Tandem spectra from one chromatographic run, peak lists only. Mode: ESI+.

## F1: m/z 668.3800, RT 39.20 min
336.182 <49> | 510.193 <168> | 511.195 <250> | 566.256 <52> | 567.258 <114> | 622.318 <129> | 623.322 <999>

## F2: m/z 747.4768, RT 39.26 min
177.207 <249> | 221.109 <220> | 273.722 <229> | 377.942 <269> | 385.362 <259> | 606.371 <195> | 613.074 <999> | 618.160 <221> | 637.435 <289> | 695.352 <309> | 717.466 <449> | 729.645 <228> | 730.758 <486> | 739.104 <715>

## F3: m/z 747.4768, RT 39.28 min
177.087 <204> | 183.907 <227> | 229.901 <301> | 355.876 <259> | 596.631 <186> | 604.754 <455> | 606.700 <362> | 612.906 <315> | 613.581 <267> | 637.506 <229> | 695.461 <192> | 729.652 <285> | 730.542 <516> | 739.064 <999>

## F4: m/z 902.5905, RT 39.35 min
311.377 <999> | 559.502 <164> | 597.373 <191> | 603.662 <951> | 621.384 <305> | 666.368 <324> | 690.539 <330> | 808.650 <205> | 848.389 <151> | 857.712 <148> | 858.844 <198> | 867.859 <314> | 884.700 <800> | 885.752 <377>

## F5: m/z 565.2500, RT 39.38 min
271.146 <113> | 279.067 <60> | 335.180 <144> | 453.145 <73> | 509.192 <999>

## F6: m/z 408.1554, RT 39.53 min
278.219 <465> | 293.215 <64> | 308.082 <129> | 310.214 <343> | 312.181 <999> | 342.210 <384> | 344.224 <92> | 363.359 <72> | 374.159 <624> | 390.441 <200> | 391.372 <285>

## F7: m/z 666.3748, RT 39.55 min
271.208 <63> | 279.117 <83> | 335.180 <107> | 433.158 <47> | 453.127 <65> | 509.189 <380> | 565.253 <154> | 621.315 <999>

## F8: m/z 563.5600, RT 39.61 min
265.132 <52> | 282.309 <999> | 491.468 <91> | 533.218 <41> | 545.467 <80> | 547.172 <74>

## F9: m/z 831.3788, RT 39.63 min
116.969 <315> | 195.038 <999> | 311.297 <73> | 581.284 <55> | 637.346 <105>

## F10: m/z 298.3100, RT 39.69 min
186.241 <62> | 212.220 <90> | 225.174 <100> | 226.165 <195> | 228.261 <64> | 242.114 <72> | 243.189 <419> | 244.235 <999> | 256.156 <64> | 262.057 <160> | 263.212 <310> | 266.283 <101> | 280.315 <577> | 281.256 <927>

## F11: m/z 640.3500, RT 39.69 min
165.032 <63> | 353.190 <122> | 354.194 <260> | 355.196 <308> | 356.199 <157> | 527.229 <71> | 528.231 <132> | 582.289 <36> | 583.291 <233> | 584.293 <675> | 640.357 <999>

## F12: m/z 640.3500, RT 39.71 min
354.172 <56> | 355.198 <79> | 356.223 <41> | 582.370 <91> | 583.314 <526> | 584.287 <999> | 585.236 <65> | 623.436 <207>

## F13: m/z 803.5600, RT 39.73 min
219.117 <942> | 220.102 <999> | 221.095 <244> | 505.297 <44> | 507.344 <43> | 561.214 <40> | 730.330 <102> | 735.630 <44> | 745.529 <112> | 774.734 <48> | 785.407 <170> | 786.580 <472> | 803.568 <97>

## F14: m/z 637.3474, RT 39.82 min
165.032 <112> | 241.064 <66> | 297.127 <96> | 353.190 <842> | 393.090 <49> | 525.162 <48> | 525.227 <178> | 581.210 <114> | 581.291 <792> | 637.349 <999>

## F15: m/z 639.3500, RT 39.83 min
165.033 <101> | 241.065 <36> | 297.128 <41> | 298.131 <50> | 299.133 <33> | 353.190 <287> | 354.194 <480> | 355.197 <306> | 526.226 <96> | 527.227 <136> | 582.288 <351> | 583.291 <783> | 639.357 <999>

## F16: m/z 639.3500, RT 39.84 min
353.234 <72> | 354.242 <115> | 355.233 <47> | 526.310 <51> | 527.302 <51> | 581.438 <140> | 582.414 <998> | 583.330 <999> | 584.068 <49>

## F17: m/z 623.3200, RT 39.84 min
147.118 <30> | 148.122 <19> | 189.165 <11> | 245.000 <22> | 295.112 <14> | 296.116 <12> | 321.031 <11> | 377.095 <23> | 378.098 <21> | 433.158 <108> | 434.161 <220> | 435.163 <104> | 566.255 <9> | 623.323 <999>

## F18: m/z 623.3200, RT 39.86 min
272.201 <65> | 273.234 <65> | 336.275 <108> | 337.270 <76> | 377.166 <66> | 378.204 <67> | 417.194 <377> | 433.202 <309> | 434.210 <543> | 435.163 <182> | 510.270 <248> | 511.240 <353> | 566.375 <327> | 567.322 <999>

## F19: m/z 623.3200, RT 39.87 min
271.217 <79> | 272.272 <81> | 335.205 <65> | 336.192 <91> | 337.161 <70> | 417.178 <357> | 433.186 <352> | 434.181 <543> | 435.150 <161> | 454.161 <70> | 510.233 <239> | 511.232 <359> | 566.358 <365> | 567.305 <999>

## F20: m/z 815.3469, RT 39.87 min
116.969 <280> | 184.075 <112> | 195.038 <999>

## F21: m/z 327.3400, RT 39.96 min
97.102 <74> | 98.985 <964> | 105.034 <114> | 137.024 <282> | 174.994 <218> | 215.072 <999> | 249.151 <97> | 277.131 <76> | 295.266 <51> | 327.340 <51>

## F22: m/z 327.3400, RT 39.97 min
175.042 <75> | 215.236 <59> | 251.089 <999> | 255.220 <60> | 259.166 <45> | 265.323 <54> | 285.270 <93> | 295.349 <100> | 310.380 <80>

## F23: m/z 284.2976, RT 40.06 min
85.012 <112> | 99.138 <123> | 102.142 <451> | 109.119 <174> | 112.111 <102> | 116.116 <174> | 137.126 <98> | 209.238 <185> | 214.210 <157> | 230.139 <113> | 242.228 <134> | 248.274 <254> | 249.304 <999> | 268.318 <170>

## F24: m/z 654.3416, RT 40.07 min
311.297 <188> | 525.183 <50> | 542.161 <54> | 581.247 <43> | 597.283 <78> | 598.225 <159> | 637.311 <999> | 654.348 <675>

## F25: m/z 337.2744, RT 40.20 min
111.111 <87> | 123.113 <122> | 193.228 <71> | 249.223 <68> | 263.202 <89> | 277.198 <73> | 280.342 <186> | 281.261 <603> | 291.271 <98> | 301.339 <181> | 307.340 <848> | 309.346 <257> | 319.276 <999> | 320.338 <278>

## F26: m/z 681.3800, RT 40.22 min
273.712 <76> | 385.466 <73> | 398.218 <73> | 531.813 <67> | 546.935 <176> | 606.901 <77> | 621.560 <118> | 622.385 <980> | 636.481 <76> | 649.494 <68> | 651.205 <74> | 663.501 <80> | 664.376 <107> | 673.044 <999>

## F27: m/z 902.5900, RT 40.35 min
311.334 <611> | 603.545 <999> | 604.483 <106> | 621.380 <170> | 730.636 <132> | 802.476 <116> | 839.577 <113> | 842.542 <152> | 844.614 <99> | 857.435 <119> | 861.394 <112> | 867.641 <110> | 884.854 <452> | 885.675 <694>

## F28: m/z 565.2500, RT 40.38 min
271.200 <102> | 279.124 <59> | 282.268 <59> | 284.292 <54> | 335.148 <163> | 453.186 <68> | 509.216 <999>

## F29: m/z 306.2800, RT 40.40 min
136.063 <97> | 152.148 <227> | 166.029 <999> | 170.100 <183> | 180.207 <311> | 193.111 <204> | 194.205 <126> | 203.232 <98> | 247.299 <457> | 250.254 <170> | 264.320 <241> | 270.296 <100> | 276.027 <105> | 297.706 <183>

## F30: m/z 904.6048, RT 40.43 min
311.382 <767> | 319.719 <516> | 328.794 <679> | 407.404 <204> | 567.977 <217> | 603.385 <274> | 605.694 <248> | 631.695 <197> | 632.411 <226> | 633.640 <368> | 756.792 <187> | 784.543 <217> | 872.464 <263> | 887.752 <999>

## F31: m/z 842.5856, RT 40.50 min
311.282 <496> | 339.360 <411> | 586.620 <418> | 650.216 <363> | 651.520 <413> | 688.898 <360> | 758.511 <374> | 770.607 <409> | 778.453 <374> | 779.414 <757> | 784.332 <448> | 807.914 <610> | 820.268 <419> | 825.114 <999>

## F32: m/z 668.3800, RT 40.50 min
223.054 <130> | 224.057 <101> | 279.117 <111> | 280.120 <123> | 433.158 <65> | 434.160 <156> | 435.163 <155> | 454.131 <108> | 455.133 <137> | 510.193 <220> | 511.195 <353> | 567.257 <56> | 622.317 <99> | 623.322 <999>

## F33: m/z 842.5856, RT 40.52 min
311.322 <390> | 414.936 <130> | 561.545 <145> | 601.408 <204> | 624.594 <171> | 651.455 <136> | 652.502 <132> | 656.347 <132> | 753.427 <230> | 779.730 <401> | 786.488 <196> | 798.836 <179> | 820.194 <167> | 842.579 <999>

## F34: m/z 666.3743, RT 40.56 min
271.208 <66> | 279.117 <83> | 335.180 <104> | 433.158 <43> | 453.127 <69> | 509.190 <393> | 565.253 <156> | 621.315 <999>

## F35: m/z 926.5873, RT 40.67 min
407.349 <412> | 558.395 <999> | 573.578 <650> | 619.735 <364> | 645.437 <456> | 652.460 <838> | 659.426 <549> | 712.731 <841> | 841.017 <829> | 863.444 <554> | 871.075 <529> | 873.698 <540> | 906.697 <799> | 908.100 <729>

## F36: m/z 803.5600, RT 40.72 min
175.030 <101> | 203.195 <104> | 219.211 <999> | 220.180 <783> | 221.239 <221> | 349.206 <116> | 407.448 <89> | 503.058 <99> | 561.096 <146> | 598.556 <88> | 730.605 <172> | 785.890 <253> | 786.683 <532> | 788.199 <124>

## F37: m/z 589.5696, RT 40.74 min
282.298 <86> | 306.274 <999> | 371.303 <101> | 379.787 <213> | 410.442 <96> | 460.478 <87> | 526.458 <89> | 527.621 <100> | 528.535 <142> | 533.444 <151> | 534.362 <157> | 571.510 <500> | 572.703 <297> | 573.534 <128>

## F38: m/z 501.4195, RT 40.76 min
411.339 <44> | 417.404 <69> | 419.253 <50> | 429.302 <75> | 438.438 <167> | 441.909 <121> | 443.366 <51> | 445.213 <371> | 456.367 <99> | 458.354 <60> | 469.488 <47> | 483.357 <999> | 484.361 <475> | 485.110 <44>

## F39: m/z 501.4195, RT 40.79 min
284.189 <90> | 361.409 <101> | 427.361 <120> | 429.378 <120> | 437.409 <70> | 441.386 <97> | 444.195 <114> | 445.325 <600> | 456.433 <98> | 465.493 <105> | 467.512 <121> | 483.498 <999> | 484.378 <967> | 485.437 <95>

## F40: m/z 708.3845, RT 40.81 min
291.355 <42> | 621.325 <999> | 663.531 <775> | 667.322 <204> | 691.298 <41>

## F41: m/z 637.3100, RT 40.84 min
353.191 <206> | 393.090 <82> | 525.183 <210> | 581.245 <999> | 581.330 <56>

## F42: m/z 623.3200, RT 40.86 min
147.118 <39> | 148.122 <19> | 189.165 <13> | 244.999 <30> | 295.113 <15> | 296.116 <17> | 321.032 <11> | 377.095 <28> | 378.098 <30> | 379.102 <13> | 433.158 <137> | 434.161 <256> | 435.164 <123> | 623.323 <999>

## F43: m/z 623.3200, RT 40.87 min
272.195 <81> | 336.200 <95> | 337.154 <77> | 377.166 <85> | 417.168 <375> | 433.168 <489> | 434.181 <729> | 435.137 <204> | 454.136 <82> | 510.225 <275> | 511.221 <379> | 565.585 <69> | 566.316 <370> | 567.267 <999>

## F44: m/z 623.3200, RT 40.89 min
272.159 <110> | 336.147 <117> | 337.128 <81> | 377.049 <76> | 378.152 <72> | 417.164 <367> | 433.152 <430> | 434.139 <735> | 435.145 <221> | 454.114 <80> | 510.185 <317> | 511.213 <337> | 566.279 <391> | 567.281 <999>

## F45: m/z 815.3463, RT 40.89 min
116.969 <322> | 184.075 <157> | 195.038 <999> | 311.297 <41>

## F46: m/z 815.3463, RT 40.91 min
194.967 <999> | 219.151 <45> | 311.222 <115> | 797.403 <66>

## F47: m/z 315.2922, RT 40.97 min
95.016 <70> | 157.007 <181> | 191.195 <77> | 203.093 <89> | 233.201 <68> | 238.820 <66> | 241.144 <190> | 242.072 <68> | 258.026 <139> | 259.129 <321> | 270.120 <71> | 297.341 <999> | 298.071 <75> | 306.692 <323>

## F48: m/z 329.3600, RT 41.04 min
98.985 <999> | 174.994 <180> | 176.991 <70> | 195.038 <203> | 268.265 <134> | 329.363 <305>

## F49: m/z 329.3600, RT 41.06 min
174.975 <95> | 177.101 <64> | 250.977 <508> | 253.014 <999> | 269.292 <55> | 311.242 <184>

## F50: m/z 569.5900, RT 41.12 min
284.274 <558> | 285.256 <999> | 286.268 <496> | 513.299 <71> | 552.496 <56>

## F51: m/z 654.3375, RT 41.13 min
99.027 <56> | 133.087 <51> | 311.297 <553> | 329.098 <59> | 330.103 <59> | 409.071 <57> | 410.072 <75> | 486.120 <57> | 541.161 <106> | 542.166 <400> | 581.253 <48> | 597.225 <102> | 598.227 <999> | 637.306 <224>

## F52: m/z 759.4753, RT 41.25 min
183.978 <334> | 217.147 <86> | 219.128 <210> | 281.026 <84> | 468.287 <291> | 524.284 <999> | 574.329 <71> | 630.215 <785> | 640.472 <62> | 685.714 <63> | 686.501 <93> | 703.418 <104> | 741.676 <81> | 742.435 <140>

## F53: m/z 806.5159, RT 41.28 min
152.008 <650> | 184.075 <326> | 219.176 <548> | 241.158 <400> | 370.177 <987> | 588.346 <386> | 806.514 <999>

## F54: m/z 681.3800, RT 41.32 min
384.803 <106> | 397.321 <435> | 398.292 <192> | 463.464 <94> | 494.172 <85> | 539.257 <103> | 540.439 <97> | 553.228 <128> | 621.302 <190> | 622.355 <999> | 639.459 <129> | 646.228 <107> | 663.509 <599> | 672.852 <580>

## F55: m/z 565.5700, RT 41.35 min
265.309 <45> | 271.246 <87> | 279.146 <48> | 282.280 <999> | 284.266 <539> | 335.182 <120> | 453.139 <49> | 509.225 <871>

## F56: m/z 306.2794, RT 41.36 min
110.939 <49> | 177.127 <83> | 178.226 <72> | 179.066 <51> | 191.117 <76> | 196.109 <96> | 220.089 <999> | 224.233 <71> | 246.114 <93> | 249.302 <110> | 264.240 <169> | 287.280 <75> | 288.292 <347> | 289.177 <116>

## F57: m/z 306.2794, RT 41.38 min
137.041 <59> | 156.117 <64> | 194.201 <50> | 218.253 <48> | 220.147 <999> | 225.126 <67> | 229.227 <46> | 236.194 <46> | 245.249 <78> | 268.771 <85> | 271.250 <45> | 287.196 <62> | 288.135 <138> | 289.266 <159>

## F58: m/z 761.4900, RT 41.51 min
183.969 <653> | 185.008 <146> | 203.114 <62> | 219.085 <999> | 520.235 <59> | 525.287 <61> | 526.370 <62> | 576.289 <130> | 619.454 <52> | 631.777 <57> | 632.406 <134> | 688.403 <125> | 743.405 <172> | 744.403 <181>

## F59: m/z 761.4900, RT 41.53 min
184.012 <759> | 185.049 <134> | 203.136 <70> | 219.104 <999> | 525.353 <59> | 526.375 <48> | 576.231 <49> | 619.982 <74> | 631.640 <69> | 632.328 <120> | 688.284 <194> | 743.613 <112> | 744.476 <165>

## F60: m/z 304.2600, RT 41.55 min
123.086 <150> | 124.102 <155> | 137.149 <174> | 142.094 <145> | 169.193 <134> | 180.033 <111> | 181.175 <165> | 206.954 <143> | 259.077 <215> | 260.192 <197> | 263.161 <274> | 268.278 <395> | 286.331 <999> | 287.285 <612>

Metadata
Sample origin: Mus musculus
Acquired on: LTQ Orbitrap Velos
Preparation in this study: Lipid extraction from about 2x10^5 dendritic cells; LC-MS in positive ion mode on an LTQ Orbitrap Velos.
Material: dendritic cells
Treatment: untreated
Method: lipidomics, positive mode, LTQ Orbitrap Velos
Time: 0 h
Project: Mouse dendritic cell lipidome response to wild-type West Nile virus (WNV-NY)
